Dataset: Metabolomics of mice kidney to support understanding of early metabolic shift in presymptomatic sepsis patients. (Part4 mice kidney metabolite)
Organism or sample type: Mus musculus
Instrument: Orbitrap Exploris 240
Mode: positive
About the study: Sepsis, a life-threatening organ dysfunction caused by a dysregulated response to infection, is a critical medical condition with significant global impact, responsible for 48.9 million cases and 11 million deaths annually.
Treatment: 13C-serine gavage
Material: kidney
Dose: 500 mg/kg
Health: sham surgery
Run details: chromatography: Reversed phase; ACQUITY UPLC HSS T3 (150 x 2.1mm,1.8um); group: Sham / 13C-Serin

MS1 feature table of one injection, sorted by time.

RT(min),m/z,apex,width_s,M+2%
4.72,368.910,1.9e5,3,-
4.72,386.921,1.9e5,2,-
4.72,203.103,1.8e5,3,-
4.73,260.197,1.7e6,3,-
4.73,185.165,7.3e5,4,-
4.73,365.174,3.4e5,3,-
4.73,79.042,3.1e5,3,-
4.73,222.980,2.8e5,3,-
4.73,90.055,2.5e5,5,-
4.74,294.181,1.4e6,4,-
4.74,250.144,1.6e5,8,-
4.75,258.174,8.7e5,3,-
4.75,374.240,6.9e5,3,-
4.75,86.096,6.4e5,3,-
4.75,251.106,6.1e5,3,-
4.75,269.161,2.5e5,2,-
4.75,416.262,1.9e5,3,-
4.77,500.319,7.0e5,3,-
4.77,418.717,2.6e5,3,-
4.77,315.166,1.9e5,3,-
4.77,104.107,1.8e5,117,-
4.79,218.139,1.2e6,4,-
4.79,166.072,5.9e5,3,-
4.79,286.187,5.1e5,3,-
4.79,264.144,3.5e5,5,-
4.79,377.197,1.8e5,3,-
4.80,303.145,6.3e5,3,-
4.80,427.230,5.1e5,3,-
4.80,301.187,3.7e5,2,-
4.80,233.113,3.7e5,4,-
4.80,269.150,2.4e5,2,-
4.81,488.265,5.4e5,3,-
4.81,388.173,4.7e5,3,-
4.81,359.240,3.2e5,3,-
4.81,339.059,2.3e5,3,-
4.81,112.050,2.0e5,3,-
4.82,397.124,6.0e5,2,-
4.82,229.155,3.5e5,3,-
4.82,72.044,3.2e5,4,-
4.82,236.128,3.1e5,8,-
4.82,114.055,2.2e5,4,-
4.82,250.153,1.9e5,3,-
4.83,74.096,3.1e5,20,-
4.83,410.216,2.5e5,2,-
4.84,156.138,2.7e5,3,-
4.86,260.149,1.4e6,3,-
4.86,215.103,5.8e5,4,-
4.86,388.219,3.2e5,3,-
4.86,174.124,2.8e5,3,-
4.86,311.124,2.4e5,3,-
4.86,416.262,1.9e5,4,-
4.86,185.092,1.8e5,3,-
4.86,504.242,1.8e5,3,-
4.86,228.087,1.6e5,4,-
4.87,252.159,9.0e5,6,-
4.87,359.265,7.8e5,3,-
4.87,407.251,3.0e5,2,-
4.88,205.118,1.3e6,3,-
4.88,345.213,3.6e5,3,-
4.88,317.218,2.5e5,2,-
4.88,288.156,2.4e5,3,-
4.88,306.166,1.8e5,3,-
4.89,415.194,2.5e5,2,-
4.89,129.055,1.8e5,4,-
4.90,196.097,1.6e6,3,-
4.90,172.133,8.6e5,3,-
4.90,389.224,2.6e5,3,-
4.90,293.675,2.3e5,3,-
4.90,317.182,1.9e5,4,-
4.92,164.057,1.0e6,4,-
4.92,359.240,6.2e5,3,-
4.92,435.202,3.7e5,3,-
4.92,217.118,1.8e5,3,-
4.93,251.064,9.4e5,3,-
4.93,222.656,8.5e5,3,-
4.93,165.041,5.6e5,3,-
4.93,113.035,3.7e5,3,-
4.93,121.051,2.8e5,2,-
4.93,186.039,2.2e5,3,-
4.93,388.238,1.6e5,3,-
4.94,153.066,1.2e6,3,-
4.94,260.197,8.2e5,3,-
4.94,154.050,4.6e5,3,-
4.94,238.144,3.0e5,15,-
4.94,175.048,2.6e5,3,-
4.95,262.165,1.1e6,3,-
4.95,253.118,4.4e5,3,-
4.95,411.272,3.8e5,3,-
4.95,430.241,3.4e5,3,-
4.95,206.139,2.9e5,3,-
4.95,398.204,2.4e5,3,-
4.95,356.745,2.3e5,3,-
4.95,197.626,2.3e5,3,-
4.95,225.233,2.1e5,3,-
4.95,270.156,2.1e5,2,-
4.95,291.672,1.8e5,3,-
4.95,311.665,1.6e5,3,-
4.96,264.144,3.2e5,6,-
4.96,112.050,2.5e5,3,-
4.96,389.203,2.0e5,3,-
4.96,251.166,1.9e5,2,-
4.98,176.092,8.8e5,3,-
4.98,482.236,7.8e5,3,-
4.98,144.066,3.1e5,3,-
4.98,231.134,3.0e5,3,-
4.98,286.129,2.6e5,3,-
4.98,292.133,2.3e5,4,-
4.98,258.163,1.8e5,3,-
4.98,246.134,1.8e5,6,-
4.99,384.704,2.6e5,3,-
4.99,131.070,1.8e5,5,-
4.99,445.241,1.8e5,3,-
5.00,385.129,8.7e5,3,-
5.00,239.103,8.5e5,3,-
5.00,232.154,1.7e5,3,-
5.00,154.086,1.7e5,3,-
5.01,222.112,1.0e6,12,-
5.01,244.129,5.7e5,3,-
5.01,225.121,4.6e5,3,-
5.01,246.206,2.3e5,3,-
5.01,467.267,2.2e5,3,-
5.02,246.145,3.8e5,3,-
5.02,271.500,3.7e5,2,-
5.02,322.215,3.1e5,3,-
5.02,490.287,3.0e5,3,-
5.02,498.256,3.0e5,3,-
5.02,406.746,2.9e5,3,-
5.02,340.198,2.0e5,3,-
5.02,320.170,1.9e5,3,-
5.02,263.124,1.6e5,3,-
5.03,69.045,5.3e5,18,-
5.03,436.272,4.3e5,3,-
5.03,359.265,3.4e5,3,-
5.03,326.182,2.7e5,3,-
5.03,422.230,2.6e5,3,-
5.03,155.081,1.6e5,3,-
5.04,387.272,1.6e6,3,-
5.04,515.192,7.7e5,2,-
5.04,471.220,7.7e5,3,-
5.04,257.113,7.3e5,3,-
5.04,632.842,5.6e5,3,-
5.04,359.241,4.2e5,3,-
5.04,525.194,2.2e5,2,-
5.04,276.144,2.1e5,3,-
5.04,437.251,1.7e5,3,-
5.06,307.044,1.4e6,5,8
5.06,153.066,6.9e5,3,-
5.06,575.125,6.9e5,3,-
5.06,138.043,5.1e5,3,-
5.06,187.108,4.3e5,3,-
5.06,599.091,3.6e5,3,-
5.06,129.054,3.3e5,2,-
5.06,455.189,3.1e5,3,-
5.06,369.013,2.9e5,3,-
5.06,459.292,2.5e5,3,-
5.06,317.182,2.2e5,5,-
5.06,601.089,1.9e5,3,-
5.06,460.288,1.8e5,3,-
5.06,313.126,1.6e5,3,-
5.07,310.176,1.3e6,7,-
5.07,147.076,3.8e5,3,-
5.07,630.167,3.5e5,3,-
5.07,388.256,3.0e5,3,-
5.07,478.288,2.7e5,3,-
5.07,416.006,2.6e5,3,-
5.07,384.068,2.1e5,3,-
5.07,258.145,1.7e5,3,-
5.08,217.118,1.3e6,3,-
5.08,417.246,9.6e5,3,-
5.08,316.187,3.8e5,3,-
5.08,542.623,3.1e5,3,-
5.08,260.124,2.3e5,3,-
5.08,442.769,2.1e5,3,-
5.08,375.235,2.0e5,2,-
5.09,388.154,1.1e6,3,-
5.09,223.118,9.5e5,23,-
5.09,201.123,7.7e5,3,-
5.09,274.176,5.8e5,3,-
5.09,225.645,4.4e5,3,-
5.09,345.225,3.5e5,3,-
5.09,199.144,1.9e5,3,-
5.09,450.283,1.7e5,3,-
5.09,423.224,1.6e5,3,-
5.10,342.166,3.0e5,3,-
5.11,152.057,1.3e6,3,-
5.11,269.113,4.6e5,3,-
5.11,306.081,4.6e5,3,-
5.11,374.240,3.1e5,3,-
5.11,411.236,2.9e5,3,-
5.11,488.235,2.6e5,3,-
5.11,286.679,2.3e5,3,-
5.11,222.079,1.6e5,3,-
5.12,284.099,1.4e6,3,-
5.12,284.124,6.1e5,3,-
5.12,302.135,6.1e5,3,-
5.12,342.127,5.0e5,3,-
5.12,331.234,4.3e5,3,-
5.12,331.198,4.1e5,3,-
5.12,267.098,3.0e5,3,-
5.12,332.182,2.9e5,3,-
